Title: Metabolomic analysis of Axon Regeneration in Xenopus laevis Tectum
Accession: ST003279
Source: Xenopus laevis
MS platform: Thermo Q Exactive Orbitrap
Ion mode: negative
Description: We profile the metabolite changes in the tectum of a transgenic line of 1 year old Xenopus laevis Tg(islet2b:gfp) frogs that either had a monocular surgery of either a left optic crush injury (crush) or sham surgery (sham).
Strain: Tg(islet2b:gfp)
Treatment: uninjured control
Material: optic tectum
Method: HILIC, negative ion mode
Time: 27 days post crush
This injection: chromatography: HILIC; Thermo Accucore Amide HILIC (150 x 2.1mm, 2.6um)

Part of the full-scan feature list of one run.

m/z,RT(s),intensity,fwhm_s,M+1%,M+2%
419.085,217,4.4e3,8,-,-
194.924,217,4.0e3,22,-,-
508.705,217,4.0e3,13,-,-
135.075,217,3.8e3,45,-,-
183.920,217,3.8e3,6,-,-
348.011,217,3.5e3,18,-,-
181.837,217,3.4e3,9,-,-
126.904,217,2.7e3,10,-,-
168.875,217,2.7e3,9,-,-
158.846,218,5.6e4,6,-,-
128.959,218,4.9e4,6,-,-
257.819,218,3.9e4,5,-,-
105.018,218,3.3e4,8,-,-
135.970,218,2.6e4,4,-,-
180.973,218,2.3e4,6,-,-
248.961,218,1.7e4,6,-,-
224.803,218,1.6e4,5,-,-
102.956,218,1.6e4,7,-,-
130.956,218,9.9e3,5,-,-
195.815,218,9.1e3,9,-,-
159.878,218,8.3e3,5,-,-
159.844,218,8.1e3,6,-,-
92.927,218,7.9e3,10,-,-
126.880,218,7.5e3,6,-,-
236.081,218,6.5e3,7,-,-
296.982,218,5.5e3,37,-,-
131.035,218,4.7e3,8,-,-
789.428,218,4.2e3,16,-,-
504.711,218,4.1e3,8,-,-
87.718,218,3.8e3,16,-,-
75.008,218,3.6e3,7,-,-
192.051,218,3.2e3,36,-,-
471.710,218,3.0e3,4,-,-
172.941,218,2.9e3,5,-,-
252.014,218,2.4e3,13,-,-
195.817,219,5.4e3,8,-,-
228.799,219,4.2e3,6,-,-
136.865,219,4.1e3,12,-,-
134.860,219,3.8e3,18,-,-
173.108,219,2.3e3,12,-,-
237.099,219,2.1e3,9,-,-
269.746,220,3.1e3,25,-,-
300.093,220,3.0e3,15,-,-
237.089,220,2.8e3,13,-,-
132.019,220,2.6e3,10,-,-
90.009,220,2.5e3,14,-,-
158.870,222,1.1e4,15,-,-
171.831,222,5.1e3,19,-,-
172.084,223,2.0e4,5,-,-
197.802,223,1.4e4,6,-,-
312.731,223,8.4e3,9,-,-
172.065,223,4.3e3,16,-,-
309.102,223,3.5e3,5,-,-
224.983,225,1.7e4,4,-,-
148.952,225,1.7e4,5,-,-
84.989,225,1.6e4,6,-,-
353.076,225,8.4e3,19,-,-
91.876,225,2.8e3,6,-,-
196.811,226,5.9e4,8,-,-
186.001,226,3.2e4,5,-,-
224.803,226,1.7e4,7,-,-
179.841,226,1.5e4,5,-,-
170.944,226,6.6e3,17,-,-
311.956,226,5.5e3,15,-,-
395.176,226,3.8e3,15,-,-
172.083,229,4.6e4,8,-,-
172.091,229,4.4e4,9,-,-
189.931,229,3.3e4,8,-,-
172.084,229,3.2e4,8,-,-
139.001,229,2.8e4,10,-,-
172.868,229,2.5e4,5,-,-
173.094,229,1.2e4,7,-,-
300.032,229,7.8e3,15,-,-
409.192,229,3.5e3,10,-,-
102.901,229,3.4e3,45,-,-
335.993,229,2.9e3,8,-,-
158.072,229,2.7e3,21,-,-
68.994,230,4.0e4,5,-,-
196.947,230,9.9e3,6,-,-
162.834,230,9.3e3,5,-,-
172.064,230,6.0e3,16,-,-
316.801,230,5.9e3,16,-,-
217.865,230,5.8e3,12,-,-
150.941,230,4.9e3,9,-,-
254.012,230,4.5e3,7,-,-
452.924,230,4.0e3,9,-,-
265.851,230,3.7e3,24,-,-
131.035,231,5.0e3,8,-,-
172.099,231,3.6e3,6,-,-
144.991,232,3.8e4,43,-,-
191.855,232,3.6e4,6,-,-
135.970,232,3.5e4,7,-,-
194.988,232,2.9e4,70,-,-
142.896,232,2.7e4,10,-,-
182.988,232,1.1e4,28,-,-
288.088,232,7.6e3,5,-,-
789.409,232,6.8e3,13,-,-
471.710,232,6.5e3,6,-,-
337.082,232,5.8e3,7,-,-
454.677,232,5.8e3,8,-,-
261.144,232,3.8e3,9,-,-
125.899,233,6.2e4,10,-,-
128.959,233,6.1e4,7,-,-
255.822,233,6.0e4,7,-,-
257.819,233,5.8e4,7,-,-
189.931,233,5.1e4,5,-,-
209.834,233,4.9e4,7,-,-
441.682,233,4.8e4,4,-,-
172.867,233,4.7e4,7,-,-
439.685,233,4.5e4,7,-,-
180.973,233,4.3e4,4,-,-
146.938,233,4.1e4,8,-,-
159.869,233,3.9e4,9,-,-
178.815,233,3.5e4,10,-,-
139.001,233,3.5e4,4,-,-
298.097,233,3.1e4,8,-,-
248.961,233,3.0e4,5,-,-
185.865,233,2.8e4,7,-,-
224.803,233,2.8e4,8,-,-
300.097,233,2.7e4,8,-,-
443.679,233,2.7e4,7,-,-
182.896,233,2.6e4,8,-,-
250.112,233,2.5e4,8,-,-
418.081,233,2.5e4,15,-,-
206.013,233,2.5e4,9,-,-
179.902,233,2.4e4,7,-,-
228.994,233,2.4e4,91,-,-
222.080,233,2.4e4,9,-,-
232.109,233,2.3e4,22,18,-
177.844,233,2.3e4,4,-,-
259.817,233,2.2e4,7,-,-
437.688,233,2.2e4,5,-,-
110.999,233,2.2e4,8,-,-
270.066,233,2.2e4,7,-,-
201.122,233,2.1e4,4,-,-
153.991,233,2.1e4,31,-,-
105.959,233,2.1e4,22,-,-
218.817,233,2.1e4,10,-,-
284.081,233,2.0e4,8,-,-
214.880,233,2.0e4,8,-,-
241.758,233,2.0e4,8,-,-
179.841,233,1.9e4,4,-,-
246.125,233,1.9e4,13,-,-
164.004,233,1.9e4,5,-,-
127.896,233,1.7e4,13,-,-
169.873,233,1.7e4,4,-,-
293.090,233,1.7e4,8,-,-
220.814,233,1.7e4,7,-,-
126.935,233,1.7e4,29,-,-
316.948,233,1.7e4,6,-,-
157.862,233,1.6e4,4,-,-
236.096,233,1.6e4,16,-,-
224.827,233,1.6e4,8,-,-
162.902,233,1.5e4,8,-,-
121.003,233,1.5e4,9,-,-
128.877,233,1.5e4,4,-,-
171.870,233,1.4e4,8,-,-
469.713,233,1.4e4,5,-,-
211.806,233,1.4e4,7,-,-
141.867,233,1.3e4,7,-,-
243.755,233,1.3e4,9,-,-
321.103,233,1.3e4,8,-,-
138.005,233,1.2e4,6,-,-
238.858,233,1.2e4,4,-,-
180.813,233,1.2e4,5,-,-
368.084,233,1.2e4,7,-,-
318.088,233,1.2e4,8,-,-
145.941,233,1.2e4,4,-,-
118.930,233,1.2e4,13,-,-
277.131,233,1.1e4,8,-,-
445.676,233,1.1e4,6,-,-
231.932,233,1.1e4,8,-,-
249.942,233,1.1e4,24,-,-
128.932,233,1.1e4,45,-,-
249.099,233,1.1e4,9,-,-
224.077,233,1.1e4,8,-,-
248.887,233,1.1e4,7,-,-
161.875,233,1.0e4,10,-,-
161.849,233,1.0e4,13,-,-
143.864,233,1.0e4,4,-,-
209.061,233,9.7e3,9,-,-
263.115,233,9.7e3,9,-,-
252.109,233,9.6e3,9,-,-
411.654,233,9.6e3,5,-,-
210.824,233,9.4e3,7,-,-
231.071,233,9.2e3,9,-,-
264.935,233,9.2e3,15,-,-
163.846,233,9.1e3,8,-,-
188.933,233,9.0e3,13,-,-
257.047,233,8.9e3,9,-,-
467.716,233,8.8e3,8,-,-
384.936,233,8.8e3,4,-,-
157.967,233,8.2e3,15,-,-
181.860,233,7.9e3,23,-,-
211.831,233,7.7e3,13,-,-
423.208,233,7.7e3,8,-,-
220.100,233,7.6e3,12,-,-
413.651,233,7.4e3,8,-,-
216.877,233,7.3e3,19,-,-
182.022,233,7.3e3,4,-,-
182.810,233,7.3e3,9,-,-
178.904,233,7.1e3,10,-,-
107.985,233,6.9e3,21,-,-
226.824,233,6.6e3,12,-,-
452.680,233,6.5e3,3,-,-
429.145,233,6.2e3,25,-,-
181.838,233,6.2e3,17,-,-
215.868,233,6.1e3,8,-,-
408.180,233,6.0e3,19,-,-
273.828,233,5.9e3,9,-,-
506.708,233,5.9e3,13,-,-
498.280,233,5.2e3,6,-,-
335.999,233,4.8e3,8,-,-
87.713,233,4.8e3,24,-,-
120.927,233,4.8e3,8,-,-
252.014,233,4.7e3,7,-,-
98.948,233,4.5e3,38,-,-
468.078,233,4.5e3,18,-,-
220.098,233,4.2e3,14,-,-
253.827,233,4.1e3,5,-,-
459.177,233,3.8e3,8,-,-
132.019,233,3.7e3,6,-,-
309.102,233,3.6e3,7,-,-
183.848,233,3.6e3,8,-,-
219.855,234,4.9e4,4,-,-
221.852,234,4.3e4,5,-,-
126.880,234,2.3e4,5,-,-
159.878,234,1.9e4,7,-,-
159.845,234,1.6e4,7,-,-
239.760,234,1.6e4,8,-,-
199.800,234,1.5e4,20,-,-
203.844,234,1.4e4,5,-,-
174.864,234,1.2e4,5,-,-
208.827,234,1.1e4,8,-,-
192.051,234,8.8e3,5,-,-
159.859,234,8.0e3,15,-,-
222.811,234,7.7e3,5,-,-
87.715,234,7.5e3,7,-,-
135.912,234,6.4e3,22,-,-
204.791,234,6.0e3,12,-,-
245.947,234,5.8e3,13,-,-
243.796,234,5.0e3,29,-,-
124.954,234,4.1e3,15,-,-
141.894,234,3.8e3,25,-,-
68.994,235,5.9e4,7,-,-
177.865,235,2.7e4,18,-,-
237.795,235,3.4e3,40,-,-
173.828,235,2.8e3,6,-,-
130.992,236,4.5e3,29,-,-
91.004,237,1.5e4,8,-,-
91.003,237,1.2e4,5,-,-
314.729,237,6.7e3,20,-,-
158.987,237,3.0e3,9,-,-
148.951,238,8.7e3,8,-,-
199.798,239,8.9e3,25,-,-
209.834,240,6.0e4,4,-,-
221.852,240,5.9e4,4,-,-
128.959,240,5.7e4,4,-,-
189.931,240,5.3e4,8,-,-
219.855,240,5.3e4,4,-,-
180.973,240,4.4e4,4,-,-
146.938,240,3.5e4,5,-,-
185.865,240,3.0e4,5,-,-
195.806,240,2.7e4,6,-,-
248.961,240,2.6e4,5,-,-
224.803,240,2.3e4,7,-,-
159.878,240,2.2e4,4,-,-
159.844,240,2.1e4,4,-,-
223.849,240,2.0e4,6,-,-
126.880,240,1.8e4,5,-,-
105.018,240,1.8e4,8,-,-
157.862,240,1.7e4,5,-,-
177.844,240,1.7e4,5,-,-
179.841,240,1.7e4,4,-,-
163.846,240,1.3e4,4,-,-
102.956,240,1.3e4,5,-,-
203.844,240,1.3e4,4,-,-
161.849,240,1.1e4,4,-,-
128.877,240,1.1e4,4,-,-
443.679,240,1.0e4,5,-,-
159.859,240,8.9e3,5,-,-
174.864,240,8.4e3,5,-,-
206.789,240,8.1e3,7,-,-
129.975,240,7.1e3,5,-,-
300.093,240,6.6e3,13,-,-
332.923,240,6.5e3,10,-,-
232.764,240,6.3e3,5,-,-
230.766,240,6.2e3,13,-,-
136.864,240,5.4e3,5,-,-
210.071,240,5.3e3,17,-,-
258.055,240,4.7e3,12,-,-
438.244,240,4.2e3,16,-,-
348.011,240,3.3e3,20,-,-
308.770,240,3.1e3,8,-,-
107.993,241,2.3e4,6,-,-
136.909,241,2.2e4,5,-,-
141.867,241,1.0e4,5,-,-
211.831,241,7.8e3,14,-,-
326.830,241,6.9e3,10,-,-
245.793,241,6.5e3,12,-,-
272.062,241,5.6e3,12,-,-
143.864,241,5.3e3,15,-,-
789.402,241,5.1e3,14,-,-
87.714,241,4.7e3,15,-,-
309.067,241,4.6e3,13,-,-
409.192,241,4.4e3,15,-,-
135.075,241,4.0e3,15,-,-
287.152,241,4.0e3,6,-,-
269.746,241,3.5e3,15,-,-
94.003,241,3.5e3,7,-,-
247.790,241,3.5e3,17,-,-
310.962,241,3.2e3,14,-,-
142.896,242,3.2e4,6,-,-
172.091,242,2.6e4,15,-,-
160.867,242,8.2e3,27,-,-
100.904,242,6.4e3,24,-,-
160.869,242,4.8e3,17,-,-
102.901,242,3.3e3,9,-,-
126.904,242,2.9e3,17,-,-
68.994,244,5.1e4,10,-,-
227.794,244,4.0e4,38,13,-
172.083,244,3.2e4,8,-,-
172.084,244,2.5e4,17,-,-
167.836,244,1.6e4,23,-,-
158.870,244,1.4e4,34,-,-
187.894,244,7.7e3,34,-,-
100.903,244,7.4e3,13,-,-
231.829,244,5.6e3,26,-,-
310.734,244,5.4e3,24,-,-
148.951,245,1.1e4,9,-,-
139.896,245,9.8e3,23,-,-
179.863,245,7.2e3,35,-,-
220.100,245,4.0e3,13,-,-
419.085,245,3.5e3,12,-,-
194.855,245,3.4e3,22,-,-
251.115,245,3.3e3,22,-,-
90.009,245,2.8e3,13,-,-
132.863,246,2.0e4,6,-,-
197.801,246,9.1e3,10,-,-
134.860,246,8.4e3,8,-,-
362.970,246,5.2e3,17,-,-
254.012,246,3.8e3,15,-,-
132.873,246,3.6e3,8,-,-
307.773,246,2.5e3,7,-,-
288.739,246,2.3e3,6,-,-
255.822,247,4.5e4,7,-,-
257.819,247,4.3e4,7,-,-
248.961,247,4.2e4,4,-,-
179.902,247,3.6e4,7,-,-
219.855,247,3.5e4,7,-,-
125.898,247,3.3e4,28,-,-
309.959,247,3.3e4,14,-,-
174.955,247,3.3e4,7,-,-
259.050,247,3.2e4,5,-,-
159.869,247,3.2e4,15,-,-
176.817,247,3.1e4,14,-,-
197.812,247,2.6e4,28,-,-
204.944,247,2.5e4,7,-,-
316.948,247,2.3e4,9,-,-
169.873,247,2.3e4,8,-,-
126.880,247,2.2e4,4,-,-
158.978,247,2.1e4,6,-,-
220.814,247,2.1e4,7,-,-
107.993,247,2.1e4,8,-,-
218.817,247,2.1e4,7,-,-
258.916,247,1.9e4,5,-,-
159.844,247,1.8e4,7,-,-
105.959,247,1.6e4,18,-,-
259.816,247,1.5e4,4,-,-
208.826,247,1.5e4,4,-,-
213.803,247,1.5e4,7,-,-
171.870,247,1.5e4,7,-,-
181.899,247,1.5e4,7,-,-
210.824,247,1.4e4,4,-,-
145.941,247,1.4e4,14,-,-
202.802,247,1.2e4,14,-,-
196.947,247,1.2e4,7,-,-
222.830,247,1.2e4,24,-,-
161.875,247,1.1e4,4,-,-
384.936,247,1.1e4,9,-,-
128.877,247,1.0e4,7,-,-
211.806,247,1.0e4,15,-,-
238.858,247,1.0e4,8,-,-
215.800,247,9.2e3,7,-,-
332.922,247,9.1e3,9,-,-
157.967,247,9.1e3,13,-,-
92.927,247,9.1e3,7,-,-
104.953,247,8.9e3,4,-,-
325.833,247,8.7e3,5,-,-
229.791,247,8.4e3,21,-,-
240.855,247,8.1e3,7,-,-
168.875,247,7.9e3,14,-,-
257.919,247,7.6e3,7,-,-
125.872,247,7.6e3,6,-,-
87.710,247,7.5e3,4,-,-
336.859,247,7.2e3,13,-,-
184.886,247,7.0e3,12,-,-
204.791,247,6.9e3,5,-,-
335.862,247,6.9e3,12,-,-
203.947,247,6.9e3,22,-,-
